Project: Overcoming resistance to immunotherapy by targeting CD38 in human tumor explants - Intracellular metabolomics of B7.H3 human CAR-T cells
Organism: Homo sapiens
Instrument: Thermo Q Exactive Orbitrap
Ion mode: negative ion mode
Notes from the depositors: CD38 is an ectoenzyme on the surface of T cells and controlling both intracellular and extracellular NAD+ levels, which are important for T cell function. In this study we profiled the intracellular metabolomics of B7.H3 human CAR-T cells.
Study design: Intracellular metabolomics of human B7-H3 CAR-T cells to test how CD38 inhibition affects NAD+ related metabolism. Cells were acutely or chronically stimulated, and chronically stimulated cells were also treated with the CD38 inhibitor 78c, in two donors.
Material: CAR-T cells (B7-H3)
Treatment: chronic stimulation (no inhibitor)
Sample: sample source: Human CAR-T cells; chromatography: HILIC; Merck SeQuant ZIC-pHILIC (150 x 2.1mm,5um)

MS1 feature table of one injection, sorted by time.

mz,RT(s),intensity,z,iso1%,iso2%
116.035,178,1.2e6,1,6,-
238.035,178,4.3e5,-,-,-
225.040,178,3.2e5,-,-,-
199.072,178,2.1e5,-,-,-
223.072,181,2.9e5,-,-,-
211.024,181,2.0e5,-,-,-
195.030,181,1.8e5,-,-,-
178.051,182,9.5e5,1,13,-
191.046,182,6.2e5,-,-,-
172.025,182,3.8e5,-,-,-
364.078,182,3.4e5,1,23,-
297.025,182,2.4e5,-,-,-
289.050,184,2.1e5,-,-,-
195.041,186,1.6e6,1,8,-
186.040,186,3.1e5,-,-,-
288.054,186,2.4e5,-,-,-
142.051,186,2.0e5,-,-,-
139.051,189,1.0e6,1,6,-
279.062,189,3.7e5,-,-,-
298.913,189,3.3e5,-,-,-
307.057,189,2.0e5,-,-,-
205.035,190,5.7e5,-,-,-
161.045,190,5.5e5,-,-,-
375.031,190,2.5e5,-,-,-
253.046,191,9.8e5,-,-,-
181.025,191,3.8e5,-,-,-
176.020,191,3.0e5,-,-,-
320.895,191,2.2e5,-,-,-
249.051,191,1.9e5,-,-,-
132.056,192,1.1e6,-,-,-
121.052,192,6.5e5,-,-,-
232.924,192,5.5e5,-,-,-
148.051,192,4.7e5,-,-,-
171.067,192,4.6e5,-,-,-
176.056,192,2.7e5,-,-,-
202.073,192,2.4e5,-,-,-
166.051,192,2.4e5,-,-,-
251.067,192,2.0e5,-,-,-
257.924,192,1.8e5,-,-,-
337.115,193,1.7e5,-,-,-
214.035,195,7.1e5,1,9,-
199.024,195,5.4e5,-,-,-
256.046,195,4.5e5,1,13,-
285.025,195,2.6e5,-,-,-
165.030,196,7.2e5,1,10,-
170.046,198,3.2e5,-,-,-
150.056,198,1.8e5,-,-,-
212.056,199,1.1e6,1,11,-
154.051,199,3.9e5,-,-,-
168.066,200,6.1e5,-,-,-
180.030,200,2.4e5,-,-,-
182.046,202,7.5e5,1,10,-
223.024,202,7.2e5,1,13,-
226.035,202,5.6e5,1,11,-
138.056,202,1.7e5,-,-,-
257.030,203,8.9e5,1,12,-
217.028,203,4.3e5,-,-,-
185.056,203,3.7e5,-,-,-
207.041,203,3.6e5,-,-,-
197.056,203,3.1e5,-,-,-
260.041,203,2.4e5,-,-,-
170.009,203,2.1e5,-,-,-
132.057,204,1.3e6,-,-,-
166.998,204,1.3e6,1,7,-
145.052,204,1.2e6,-,-,-
121.052,204,8.0e5,-,-,-
148.051,204,7.2e5,-,-,-
163.062,204,6.9e5,-,-,-
217.035,204,5.2e5,-,-,-
177.078,204,2.9e5,-,-,-
173.083,204,2.5e5,-,-,-
160.063,204,1.9e5,-,-,-
117.019,206,6.5e5,-,-,-
161.009,206,3.8e5,-,-,-
135.030,207,8.5e5,-,-,-
89.024,207,7.1e5,-,-,-
168.999,207,4.7e5,-,-,-
71.014,207,3.8e5,-,-,-
194.065,207,3.0e5,-,-,-
168.030,209,3.4e5,-,-,-
124.991,210,6.3e5,-,-,-
309.072,210,2.0e5,-,-,-
132.057,212,1.5e6,-,-,-
121.052,212,1.1e6,-,-,-
163.062,212,7.9e5,-,-,-
139.076,212,2.9e5,-,-,-
355.067,212,2.3e5,-,-,-
211.036,214,1.9e5,-,-,-
87.045,216,8.7e5,-,-,-
203.019,216,3.9e5,-,-,-
284.041,217,8.9e5,1,12,-
325.020,217,2.6e5,-,-,-
305.044,217,2.3e5,-,-,-
270.061,217,2.0e5,-,-,-
152.047,219,1.9e6,-,-,-
150.031,219,1.9e6,-,-,-
135.068,219,1.8e6,-,-,-
178.062,219,1.8e6,-,-,-
123.020,219,1.8e6,-,-,-
214.073,219,1.8e6,-,-,-
146.036,219,1.7e6,-,-,-
216.089,219,1.7e6,-,-,-
111.020,219,1.7e6,-,-,-
173.047,219,1.7e6,-,-,-
205.073,219,1.7e6,-,-,-
232.925,219,1.7e6,-,-,-
105.046,219,1.7e6,-,-,-
191.057,219,1.7e6,-,-,-
133.041,219,1.6e6,-,-,-
138.067,219,1.6e6,-,-,-
190.073,219,1.5e6,-,-,-
144.057,219,1.5e6,-,-,-
139.051,219,1.5e6,-,-,-
201.078,219,1.4e6,-,-,-
198.078,219,1.4e6,-,-,-
108.020,219,1.4e6,-,-,-
173.083,219,1.4e6,-,-,-
176.046,219,1.4e6,-,-,-
174.067,219,1.3e6,-,-,-
110.036,219,1.3e6,-,-,-
146.072,219,1.3e6,-,-,-
184.062,219,1.3e6,-,-,-
158.047,219,1.3e6,-,-,-
149.036,219,1.3e6,-,-,-
188.058,219,1.3e6,-,-,-
203.057,219,1.2e6,-,-,-
120.020,219,1.2e6,-,-,-
228.089,219,1.2e6,-,-,-
167.046,219,1.2e6,-,-,-
200.057,219,1.1e6,-,-,-
200.094,219,1.1e6,-,-,-
116.025,219,1.1e6,-,-,-
147.031,219,1.1e6,-,-,-
154.947,219,1.1e6,-,-,-
161.083,219,1.1e6,-,-,-
135.020,219,1.1e6,-,-,-
162.031,219,1.1e6,-,-,-
191.094,219,1.1e6,-,-,-
177.042,219,1.1e6,-,-,-
113.036,219,1.0e6,-,-,-
160.063,219,1.0e6,-,-,-
190.062,219,9.9e5,-,-,-
230.104,219,9.8e5,-,-,-
108.057,219,9.7e5,-,-,-
174.078,219,9.6e5,-,-,-
194.057,219,9.6e5,-,-,-
126.019,219,9.5e5,-,-,-
153.031,219,9.5e5,-,-,-
159.031,219,9.5e5,-,-,-
225.089,219,9.5e5,-,-,-
219.089,219,9.4e5,-,-,-
180.078,219,9.2e5,-,-,-
241.084,219,9.2e5,-,-,-
127.051,219,9.0e5,-,-,-
91.030,219,8.9e5,-,-,-
158.036,219,8.8e5,-,-,-
199.062,219,8.8e5,-,-,-
210.078,219,8.7e5,-,-,-
255.100,219,8.6e5,-,-,-
135.031,219,8.6e5,-,-,-
229.084,219,8.4e5,-,-,-
185.083,219,8.4e5,-,-,-
111.056,219,8.2e5,-,-,-
134.072,219,8.1e5,-,-,-
95.025,219,8.0e5,-,-,-
185.046,219,7.7e5,-,-,-
165.041,219,7.6e5,-,-,-
164.083,219,7.5e5,-,-,-
189.041,219,7.4e5,-,-,-
192.078,219,7.4e5,-,-,-
223.073,219,7.3e5,-,-,-
196.063,219,7.2e5,-,-,-
212.094,219,7.1e5,-,-,-
199.073,219,6.9e5,-,-,-
110.025,219,6.7e5,-,-,-
143.036,219,6.7e5,-,-,-
208.073,219,6.6e5,-,-,-
242.104,219,6.6e5,-,-,-
215.057,219,6.5e5,-,-,-
226.073,219,6.4e5,-,-,-
112.040,219,6.2e5,-,-,-
213.078,219,6.0e5,-,-,-
237.089,219,6.0e5,-,-,-
167.057,219,5.9e5,-,-,-
242.068,219,5.8e5,-,-,-
204.051,219,5.6e5,-,-,-
147.056,219,5.5e5,-,-,-
155.036,219,5.4e5,-,-,-
139.015,219,5.4e5,-,-,-
183.041,219,5.3e5,-,-,-
158.072,219,5.2e5,-,-,-
253.084,219,5.2e5,-,-,-
267.099,219,5.2e5,-,-,-
285.110,219,5.2e5,-,-,-
97.041,219,5.0e5,-,-,-
114.020,219,5.0e5,-,-,-
282.111,219,5.0e5,-,-,-
99.020,219,4.8e5,-,-,-
119.035,219,4.7e5,-,-,-
294.110,219,4.6e5,-,-,-
